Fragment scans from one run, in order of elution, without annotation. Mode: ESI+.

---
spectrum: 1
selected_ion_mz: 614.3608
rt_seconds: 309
MZ: [117.0900, 122.0615, 124.0786, 133.0857, 144.0760, 146.0910, 155.0993, 166.0906, 177.1124, 188.1036, 221.1386, 254.1398, 309.1924, 393.2080]
int: [13, 18, 31, 83, 70, 20, 19, 53, 100, 37, 39, 13, 13, 16]

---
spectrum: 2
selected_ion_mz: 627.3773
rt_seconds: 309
MZ: [102.0654, 124.0806, 131.0668, 133.0867, 144.0759, 146.0918, 166.0880, 168.1033, 177.1118, 188.1011, 210.1168, 221.1386, 254.1416, 419.2213]
int: [20, 31, 16, 100, 73, 48, 46, 18, 83, 27, 38, 38, 20, 15]

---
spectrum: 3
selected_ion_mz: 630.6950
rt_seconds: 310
MZ: [102.0674, 117.0887, 124.0795, 133.0860, 144.0751, 166.0891, 177.1121, 188.1020, 199.0979, 221.1385, 481.2721, 628.6803, 629.0065, 630.6858]
int: [18, 8, 14, 63, 30, 23, 38, 15, 8, 12, 8, 19, 9, 100]

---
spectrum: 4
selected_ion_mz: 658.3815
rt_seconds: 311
MZ: [102.0665, 124.0803, 133.0860, 134.0878, 144.0768, 166.0884, 177.1125, 188.1018, 210.1132, 221.1378, 232.1316, 243.1153, 393.2029, 479.2459]
int: [35, 23, 71, 16, 100, 71, 90, 50, 34, 29, 27, 13, 14, 16]

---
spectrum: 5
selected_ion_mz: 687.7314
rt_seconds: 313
MZ: [102.0633, 124.0812, 133.0863, 144.0780, 166.0887, 168.1088, 177.1116, 188.1027, 210.1133, 221.1403, 222.1420, 254.1415, 569.3186, 655.3344]
int: [22, 15, 100, 97, 74, 14, 61, 32, 23, 23, 15, 22, 14, 14]

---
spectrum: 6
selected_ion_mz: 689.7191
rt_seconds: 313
MZ: [102.0690, 133.0866, 144.0769, 166.0889, 177.1123, 188.1023, 191.7683, 210.1140, 221.1360, 232.1299, 254.1417, 687.3763, 687.7135, 689.7179]
int: [7, 39, 36, 21, 20, 12, 7, 7, 11, 9, 9, 8, 14, 100]

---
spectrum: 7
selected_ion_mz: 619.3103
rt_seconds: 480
MZ: [499.3573, 500.3609, 539.3515, 619.3111]
int: [10, 3, 3, 100]

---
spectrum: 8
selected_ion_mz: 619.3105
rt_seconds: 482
MZ: [142.9381, 499.3614, 500.3664, 515.3537, 539.3538, 619.3109]
int: [2, 8, 2, 2, 1, 100]

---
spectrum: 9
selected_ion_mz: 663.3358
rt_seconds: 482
MZ: [543.3918, 561.3953, 563.4026, 663.3358]
int: [7, 2, 2, 100]

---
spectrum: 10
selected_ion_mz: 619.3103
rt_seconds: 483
MZ: [133.0867, 177.1111, 301.2791, 499.3574, 500.3557, 539.3561, 617.2664, 619.3093]
int: [2, 1, 1, 6, 2, 1, 1, 100]

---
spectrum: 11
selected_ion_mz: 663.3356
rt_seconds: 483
MZ: [543.3826, 544.3908, 562.3978, 563.4068, 583.4154, 663.3354]
int: [2, 2, 1, 1, 1, 100]

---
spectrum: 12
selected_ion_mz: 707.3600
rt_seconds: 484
MZ: [587.4187, 605.4322, 606.4265, 607.4291, 608.4323, 707.3627]
int: [2, 4, 3, 4, 1, 100]

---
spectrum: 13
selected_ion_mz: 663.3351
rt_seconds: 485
MZ: [133.0833, 543.3843, 544.3922, 563.4059, 660.3231, 663.3351]
int: [2, 6, 2, 2, 1, 100]

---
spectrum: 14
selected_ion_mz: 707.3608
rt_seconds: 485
MZ: [587.4087, 605.4241, 606.4265, 607.4359, 608.4149, 707.3608]
int: [3, 2, 2, 4, 2, 100]

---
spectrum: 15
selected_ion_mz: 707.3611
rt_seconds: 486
MZ: [177.1129, 587.4059, 588.4166, 605.4213, 606.4276, 607.4276, 608.4260, 705.4088, 707.3613]
int: [1, 4, 1, 4, 2, 4, 2, 1, 100]

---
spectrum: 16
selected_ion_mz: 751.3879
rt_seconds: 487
MZ: [177.1070, 631.4421, 649.4453, 650.4509, 651.4503, 751.3861]
int: [3, 3, 5, 5, 3, 100]

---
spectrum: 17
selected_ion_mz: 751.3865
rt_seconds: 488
MZ: [650.4520, 651.4519, 652.4663, 751.3869]
int: [6, 6, 4, 100]

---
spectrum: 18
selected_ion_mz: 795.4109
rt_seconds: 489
MZ: [693.4666, 694.4855, 695.4724, 795.4120]
int: [5, 6, 9, 100]

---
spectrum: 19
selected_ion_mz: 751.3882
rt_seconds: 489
MZ: [631.4364, 651.4531, 751.3871]
int: [5, 6, 100]

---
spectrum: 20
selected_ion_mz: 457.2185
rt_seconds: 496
MZ: [133.0897, 142.9376, 337.2724, 377.2606, 378.2644, 457.2203]
int: [2, 12, 2, 3, 2, 100]

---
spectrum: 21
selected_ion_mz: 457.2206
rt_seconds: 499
MZ: [133.0836, 142.9379, 195.1175, 377.2704, 457.2205]
int: [5, 16, 6, 6, 100]

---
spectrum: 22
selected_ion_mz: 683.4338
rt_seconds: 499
MZ: [133.0863, 683.4337]
int: [3, 100]

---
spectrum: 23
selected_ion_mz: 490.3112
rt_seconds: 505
MZ: [133.0860, 166.0874, 177.1103, 289.1642, 333.1948, 377.2119, 487.3008, 487.3613, 488.3507, 490.3088]
int: [9, 4, 6, 3, 5, 7, 3, 9, 3, 100]

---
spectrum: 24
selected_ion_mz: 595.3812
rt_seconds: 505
MZ: [595.3804]
int: [100]

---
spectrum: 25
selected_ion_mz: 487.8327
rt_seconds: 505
MZ: [133.0851, 144.0754, 177.1111, 333.1880, 421.2332]
int: [100, 94, 94, 95, 68]

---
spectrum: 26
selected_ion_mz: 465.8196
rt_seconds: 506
MZ: [142.0601, 144.0770, 171.0625, 177.1129, 199.0941, 215.0842, 221.1389, 289.1647, 333.1867, 337.1617, 377.1962, 378.1995, 463.3029, 464.3034]
int: [5, 4, 5, 9, 5, 4, 4, 6, 5, 4, 9, 4, 100, 73]

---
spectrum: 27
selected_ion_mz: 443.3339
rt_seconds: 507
MZ: [133.0863, 144.0735, 177.1138, 247.2042, 333.1827, 375.2111, 377.2036, 438.2491, 441.3181, 443.3329]
int: [17, 7, 11, 5, 8, 6, 6, 7, 6, 100]

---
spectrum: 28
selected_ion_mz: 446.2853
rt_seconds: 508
MZ: [133.0868, 177.1118, 443.2764, 443.3308, 444.3394, 446.2847]
int: [10, 8, 7, 12, 17, 100]

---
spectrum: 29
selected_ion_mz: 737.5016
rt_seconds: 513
MZ: [737.5010]
int: [100]

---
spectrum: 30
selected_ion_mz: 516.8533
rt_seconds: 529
MZ: [133.0847, 144.0760, 166.0876, 177.1109, 283.2658, 333.1852, 375.1973, 463.2551]
int: [100, 56, 57, 47, 25, 39, 31, 46]

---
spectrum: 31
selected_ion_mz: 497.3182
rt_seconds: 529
MZ: [133.0837, 144.0750, 166.0866, 177.1108, 289.1589, 333.1839, 377.2200, 413.2794, 427.2007, 494.3154, 494.8090, 497.3188]
int: [7, 8, 5, 11, 4, 4, 7, 4, 5, 4, 5, 100]

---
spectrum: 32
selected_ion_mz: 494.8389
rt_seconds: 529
MZ: [133.0850, 144.0749, 166.0867, 177.1127, 188.0973, 289.1594, 333.1844, 377.2155, 427.2032, 482.2736]
int: [100, 46, 90, 76, 39, 50, 37, 67, 52, 43]

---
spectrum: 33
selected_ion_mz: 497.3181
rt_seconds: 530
MZ: [144.0743, 166.0921, 177.1113, 289.1587, 333.1931, 481.2701, 497.3177]
int: [10, 7, 6, 8, 8, 6, 100]

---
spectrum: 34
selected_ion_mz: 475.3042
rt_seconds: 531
MZ: [133.0877, 144.0770, 177.1100, 311.2876, 334.1930, 375.1890, 377.2115, 472.2267, 473.2448, 473.3424, 475.3026]
int: [10, 8, 10, 10, 6, 6, 8, 7, 7, 95, 100]

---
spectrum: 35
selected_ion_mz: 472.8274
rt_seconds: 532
MZ: [133.0843, 142.9371, 333.1816, 334.1888, 391.2736, 471.2348]
int: [9, 32, 8, 5, 8, 100]

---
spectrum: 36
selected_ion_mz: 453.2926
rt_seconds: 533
MZ: [369.2964, 370.3005, 371.3028, 453.2926]
int: [50, 39, 24, 100]

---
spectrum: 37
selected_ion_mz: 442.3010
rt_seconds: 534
MZ: [133.0841, 151.0969, 309.2770, 310.2839, 311.2950, 333.1884, 338.3423]
int: [22, 54, 100, 25, 23, 30, 22]

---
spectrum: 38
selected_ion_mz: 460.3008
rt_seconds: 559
MZ: [133.0856, 177.1082, 457.2928, 460.2987]
int: [8, 8, 8, 100]

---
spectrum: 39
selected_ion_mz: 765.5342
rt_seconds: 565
MZ: [283.2611, 765.5344]
int: [9, 100]

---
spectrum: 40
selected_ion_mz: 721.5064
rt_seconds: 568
MZ: [283.2592, 721.5045]
int: [5, 100]

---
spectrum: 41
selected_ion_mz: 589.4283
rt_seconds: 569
MZ: [341.2962, 589.4279]
int: [1, 100]

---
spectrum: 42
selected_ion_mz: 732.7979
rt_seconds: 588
MZ: [133.0867, 144.0761, 166.0892, 177.1124, 188.1043, 210.1160, 221.1374, 254.1437, 311.2941, 312.2990, 313.3003, 333.1868, 377.2147, 421.2429]
int: [11, 8, 9, 10, 12, 6, 5, 5, 100, 17, 8, 6, 10, 7]

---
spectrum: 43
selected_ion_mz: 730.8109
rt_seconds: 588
MZ: [133.0862, 144.0765, 166.0906, 177.1117, 188.1060, 199.0911, 210.1189, 221.1377, 265.1655, 311.2940, 312.2986, 313.2980, 343.2499, 421.2420]
int: [14, 10, 10, 9, 8, 5, 7, 6, 6, 100, 17, 5, 4, 4]

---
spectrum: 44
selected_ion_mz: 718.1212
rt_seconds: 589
MZ: [133.0864, 144.0752, 166.0891, 177.1116, 188.1034, 221.1388, 232.1288, 311.2941, 312.2981, 333.1837, 377.2116, 421.2386, 485.3015, 716.4603]
int: [8, 12, 8, 11, 7, 4, 3, 100, 20, 4, 5, 6, 4, 21]

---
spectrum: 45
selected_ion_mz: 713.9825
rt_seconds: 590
MZ: [133.0867, 144.0765, 146.0897, 166.0889, 177.1123, 210.1172, 221.1352, 232.1302, 254.1417, 311.2944, 312.2994, 377.2151, 421.2346, 507.2762]
int: [29, 11, 8, 10, 18, 7, 9, 6, 8, 100, 26, 15, 8, 6]

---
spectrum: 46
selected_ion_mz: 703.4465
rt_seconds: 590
MZ: [117.0914, 124.0770, 133.0867, 144.0770, 166.0886, 177.1126, 188.1008, 221.1383, 311.2935, 312.2978, 313.2979, 333.1888, 377.2143, 421.2393]
int: [3, 4, 13, 16, 10, 11, 10, 4, 100, 24, 4, 5, 9, 4]

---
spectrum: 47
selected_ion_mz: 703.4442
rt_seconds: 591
MZ: [133.0861, 144.0757, 166.0889, 177.1116, 188.1007, 221.1383, 311.2934, 312.2974, 313.2942, 333.1879, 375.1976, 377.2151, 421.2342, 471.2952]
int: [13, 12, 10, 15, 6, 5, 100, 25, 4, 6, 4, 7, 7, 4]

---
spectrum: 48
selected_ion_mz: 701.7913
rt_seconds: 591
MZ: [133.0852, 144.0768, 166.0889, 177.1111, 188.1012, 210.1134, 221.1424, 232.1312, 311.2930, 312.2962, 333.1943, 375.2025, 377.2134, 421.2395]
int: [10, 8, 12, 13, 9, 4, 4, 3, 100, 19, 3, 3, 5, 4]

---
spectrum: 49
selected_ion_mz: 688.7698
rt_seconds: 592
MZ: [133.0849, 144.0753, 155.0990, 166.0880, 177.1122, 188.1030, 210.1147, 221.1381, 311.2934, 312.2964, 313.2979, 333.1897, 377.2162, 527.3560]
int: [17, 13, 3, 9, 11, 5, 5, 6, 100, 27, 6, 4, 4, 4]

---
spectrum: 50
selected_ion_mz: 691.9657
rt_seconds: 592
MZ: [133.0865, 144.0743, 166.0895, 177.1133, 188.1019, 210.1160, 311.2937, 312.2979, 313.2952, 333.1824, 377.2144, 421.2397, 690.0870, 690.4196]
int: [18, 17, 21, 19, 12, 7, 93, 19, 6, 8, 12, 8, 85, 100]

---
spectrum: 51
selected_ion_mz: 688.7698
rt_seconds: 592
MZ: [133.0855, 144.0760, 155.0969, 166.0885, 177.1127, 188.1017, 210.1159, 221.1405, 311.2937, 312.2968, 313.2989, 333.1846, 377.2103, 639.3556]
int: [13, 10, 3, 6, 12, 5, 4, 3, 100, 24, 4, 4, 5, 3]

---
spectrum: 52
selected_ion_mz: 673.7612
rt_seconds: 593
MZ: [133.0858, 134.0885, 144.0765, 166.0882, 177.1111, 188.1018, 210.1171, 221.1376, 311.2936, 312.2976, 333.1866, 377.2137, 421.2424, 657.3619]
int: [12, 3, 11, 10, 10, 5, 5, 3, 100, 22, 4, 8, 6, 3]

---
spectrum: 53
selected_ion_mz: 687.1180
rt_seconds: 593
MZ: [133.0860, 144.0754, 166.0910, 177.1119, 221.1336, 265.1602, 309.2731, 311.2941, 312.2971, 313.2976, 377.2134, 378.2153, 421.2429, 660.7447]
int: [21, 8, 7, 10, 5, 5, 5, 100, 24, 7, 11, 6, 11, 4]

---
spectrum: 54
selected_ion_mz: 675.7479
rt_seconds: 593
MZ: [133.0856, 144.0765, 166.0891, 177.1130, 188.1036, 311.2940, 312.2965, 313.3007, 333.1846, 377.2170, 672.4330, 672.9370, 673.4329, 675.7473]
int: [14, 11, 9, 10, 7, 100, 22, 7, 7, 9, 28, 37, 17, 64]

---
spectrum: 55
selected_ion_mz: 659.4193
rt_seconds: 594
MZ: [133.0856, 144.0771, 166.0897, 177.1125, 188.1019, 221.1395, 311.2942, 312.2982, 313.3031, 333.1847, 377.2133, 419.2294, 421.2396, 569.3131]
int: [11, 13, 4, 11, 7, 4, 100, 24, 4, 10, 9, 4, 6, 4]

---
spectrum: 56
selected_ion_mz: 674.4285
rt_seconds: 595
MZ: [133.0853, 144.0778, 166.0909, 177.1107, 188.1028, 210.1140, 311.2932, 312.2979, 333.1897, 375.2013, 421.2390, 646.3954, 672.4348]
int: [19, 11, 14, 13, 13, 11, 100, 35, 8, 6, 6, 6, 43]

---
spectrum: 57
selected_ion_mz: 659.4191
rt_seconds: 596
MZ: [133.0854, 144.0775, 166.0888, 177.1112, 221.1366, 254.1443, 287.1471, 311.2933, 312.2978, 313.3002, 331.1717, 333.1848, 377.2108, 421.2435]
int: [16, 7, 11, 10, 5, 5, 5, 100, 29, 8, 4, 5, 5, 5]

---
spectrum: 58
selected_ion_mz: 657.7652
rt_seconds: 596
MZ: [124.0801, 133.0850, 144.0747, 166.0889, 177.1107, 210.1129, 221.1405, 311.2944, 312.2982, 313.3009, 333.1891, 375.2014, 377.2157, 421.2365]
int: [5, 10, 13, 13, 18, 8, 5, 100, 25, 11, 7, 7, 5, 6]

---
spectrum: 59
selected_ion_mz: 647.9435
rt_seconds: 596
MZ: [133.0863, 144.0747, 166.0889, 177.1137, 188.1048, 207.0140, 210.1173, 311.2948, 312.3002, 313.2999, 377.2128, 435.2184, 646.0593, 646.3936]
int: [20, 8, 9, 15, 11, 6, 5, 76, 21, 6, 9, 5, 100, 82]

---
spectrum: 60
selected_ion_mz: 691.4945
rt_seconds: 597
MZ: [311.2980, 691.4959]
int: [3, 100]

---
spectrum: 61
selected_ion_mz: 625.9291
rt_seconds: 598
MZ: [133.0847, 144.0765, 155.0970, 166.0869, 177.1120, 188.1001, 283.2622, 311.2941, 312.2968, 313.2973, 333.1878, 377.2109, 378.2224, 421.2421]
int: [20, 13, 4, 5, 13, 9, 19, 100, 16, 9, 6, 12, 6, 9]

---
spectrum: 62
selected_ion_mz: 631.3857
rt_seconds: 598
MZ: [133.0849, 144.0767, 166.0882, 177.1099, 188.1021, 311.2939, 312.2972, 377.2149, 419.2220, 421.2415, 628.4069, 628.9062, 629.4047, 631.3890]
int: [14, 12, 16, 12, 14, 100, 25, 8, 7, 11, 34, 24, 19, 40]

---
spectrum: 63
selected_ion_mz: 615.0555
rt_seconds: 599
MZ: [133.0868, 144.0764, 166.0886, 177.1105, 188.1030, 199.0962, 210.1135, 311.2935, 312.2988, 313.3008, 377.2136, 421.2453, 513.3397, 569.3202]
int: [13, 11, 10, 12, 7, 5, 4, 100, 23, 5, 6, 9, 5, 6]

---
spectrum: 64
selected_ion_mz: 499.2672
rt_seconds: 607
MZ: [142.9381, 195.1283, 419.3098, 497.3645, 499.2660]
int: [20, 4, 8, 4, 100]

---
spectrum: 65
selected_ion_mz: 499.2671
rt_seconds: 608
MZ: [142.9379, 419.3017, 496.3192, 496.8199, 497.3443, 497.3615, 499.2658]
int: [10, 7, 8, 7, 5, 6, 100]

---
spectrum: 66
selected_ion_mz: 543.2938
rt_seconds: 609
MZ: [142.9380, 423.3420, 463.3340, 540.3566, 540.8557, 543.2921]
int: [9, 9, 4, 3, 3, 100]

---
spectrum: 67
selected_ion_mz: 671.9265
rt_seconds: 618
MZ: [133.0828, 144.0709, 311.2940, 312.2931, 555.4210, 671.9268]
int: [13, 19, 88, 15, 13, 100]

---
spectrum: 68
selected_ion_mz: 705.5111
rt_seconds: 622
MZ: [133.0824, 705.5115]
int: [5, 100]

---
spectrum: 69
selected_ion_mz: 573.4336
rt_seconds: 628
MZ: [573.4330]
int: [100]

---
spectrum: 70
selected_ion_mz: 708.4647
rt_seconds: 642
MZ: [133.0890, 144.0762, 166.0872, 177.1093, 188.1040, 221.1386, 309.1753, 333.2032, 377.2156, 708.4648]
int: [12, 9, 10, 5, 5, 6, 5, 5, 6, 100]

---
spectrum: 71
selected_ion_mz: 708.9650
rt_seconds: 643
MZ: [133.0868, 144.0774, 166.0869, 177.1120, 708.9630]
int: [19, 10, 8, 9, 100]

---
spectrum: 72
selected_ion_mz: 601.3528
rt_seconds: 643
MZ: [135.0454, 147.1191, 161.0594, 161.0945, 162.0638, 189.0542, 190.0585, 281.1571, 282.1576, 321.1493, 322.1515, 471.2101, 599.4548]
int: [9, 5, 10, 16, 4, 100, 13, 5, 4, 29, 10, 5, 5]

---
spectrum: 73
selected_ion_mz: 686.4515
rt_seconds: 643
MZ: [144.5760, 177.1117, 686.4517]
int: [6, 7, 100]

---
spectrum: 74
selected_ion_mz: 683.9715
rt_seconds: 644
MZ: [102.0662, 122.0623, 133.0864, 144.0769, 166.0905, 177.1114, 188.1003, 221.1406, 232.1295, 333.1894, 375.1997, 377.2142, 419.2238, 421.2399]
int: [32, 33, 91, 100, 66, 87, 75, 29, 34, 59, 34, 40, 33, 46]

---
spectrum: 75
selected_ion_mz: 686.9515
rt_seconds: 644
MZ: [133.0861, 144.0735, 166.0939, 177.1076, 178.1076, 210.1150, 232.1262, 265.1556, 686.9497]
int: [9, 9, 8, 9, 5, 5, 6, 5, 100]

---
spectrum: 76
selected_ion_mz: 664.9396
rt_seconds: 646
MZ: [133.0849, 144.0775, 166.0896, 177.1125, 188.1049, 333.1873, 664.9373]
int: [8, 7, 6, 5, 4, 5, 100]

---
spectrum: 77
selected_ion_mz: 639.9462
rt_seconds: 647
MZ: [124.0814, 133.0857, 144.0762, 166.0887, 177.1133, 221.1388, 232.1210, 333.1850, 341.3495, 419.2145, 421.2389, 613.3359]
int: [27, 80, 100, 26, 64, 37, 31, 34, 26, 28, 37, 34]

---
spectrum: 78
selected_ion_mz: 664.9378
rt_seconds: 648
MZ: [133.0876, 144.0751, 177.1142, 221.1433, 664.9366]
int: [18, 7, 7, 7, 100]

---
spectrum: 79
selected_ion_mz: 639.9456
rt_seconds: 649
MZ: [133.0852, 144.0772, 155.0948, 166.0888, 175.0939, 177.1110, 178.1161, 188.1055, 221.1353, 341.3508, 377.2126, 421.2417, 427.3053, 465.2519]
int: [100, 27, 17, 28, 13, 41, 21, 21, 20, 18, 25, 18, 16, 13]

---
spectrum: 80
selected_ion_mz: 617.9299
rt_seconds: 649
MZ: [133.0855, 144.0751, 166.0887, 177.1114, 331.1791, 377.2149, 419.2292, 615.4376]
int: [52, 44, 69, 47, 19, 29, 37, 100]

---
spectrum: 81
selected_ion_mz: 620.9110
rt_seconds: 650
MZ: [133.0854, 144.0751, 177.1106, 221.1406, 232.1276, 333.1870, 377.2178, 470.3637, 620.9107]
int: [10, 13, 12, 6, 7, 7, 7, 6, 100]

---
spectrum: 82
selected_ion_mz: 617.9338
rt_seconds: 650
MZ: [124.0796, 133.0862, 144.0751, 166.0910, 177.1120, 178.1219, 188.1024, 221.1404, 333.1844, 377.2183, 413.2769, 421.2387, 523.2825, 615.4413]
int: [28, 100, 93, 56, 94, 28, 60, 41, 33, 49, 23, 28, 22, 86]

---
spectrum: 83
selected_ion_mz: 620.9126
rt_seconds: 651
MZ: [133.0847, 134.0905, 144.0742, 177.1124, 188.0990, 331.1724, 421.2400, 620.9111]
int: [8, 4, 5, 4, 4, 4, 4, 100]

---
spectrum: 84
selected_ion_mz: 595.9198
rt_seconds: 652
MZ: [124.0806, 133.0874, 144.0766, 166.0890, 177.1133, 221.1363, 265.1642, 333.1873, 375.1934, 377.2113, 421.2373, 569.3121]
int: [22, 80, 100, 77, 75, 26, 22, 33, 25, 55, 36, 32]

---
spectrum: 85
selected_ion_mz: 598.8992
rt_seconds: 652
MZ: [133.0860, 144.0775, 166.0916, 333.1850, 377.2054, 598.9007]
int: [15, 8, 12, 6, 9, 100]

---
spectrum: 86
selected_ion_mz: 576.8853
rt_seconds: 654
MZ: [133.0880, 144.0783, 166.0882, 177.1121, 421.2361, 569.3019, 575.3641, 576.8799]
int: [15, 18, 10, 18, 9, 8, 7, 100]

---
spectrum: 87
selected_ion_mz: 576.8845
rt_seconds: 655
MZ: [133.0852, 144.0772, 166.0858, 177.1112, 576.8831]
int: [10, 14, 11, 10, 100]

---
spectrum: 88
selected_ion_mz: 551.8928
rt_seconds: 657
MZ: [133.0840, 144.0758, 166.0897, 177.1131, 188.1053, 333.1919, 377.2188, 525.2787]
int: [87, 100, 55, 77, 38, 61, 45, 44]

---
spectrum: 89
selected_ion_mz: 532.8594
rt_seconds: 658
MZ: [133.0852, 144.0771, 221.1394, 377.2160, 525.2777, 532.8579]
int: [10, 9, 7, 9, 14, 100]

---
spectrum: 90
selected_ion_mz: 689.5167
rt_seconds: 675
MZ: [687.4753, 689.5187]
int: [2, 100]

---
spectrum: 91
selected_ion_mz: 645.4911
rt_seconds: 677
MZ: [645.4910]
int: [100]

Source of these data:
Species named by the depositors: Homo sapiens
Mass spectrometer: maXis
Run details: material: child mattress dust; health: asthma
Title: Mattress Dust
Keywords: asthma
Accession: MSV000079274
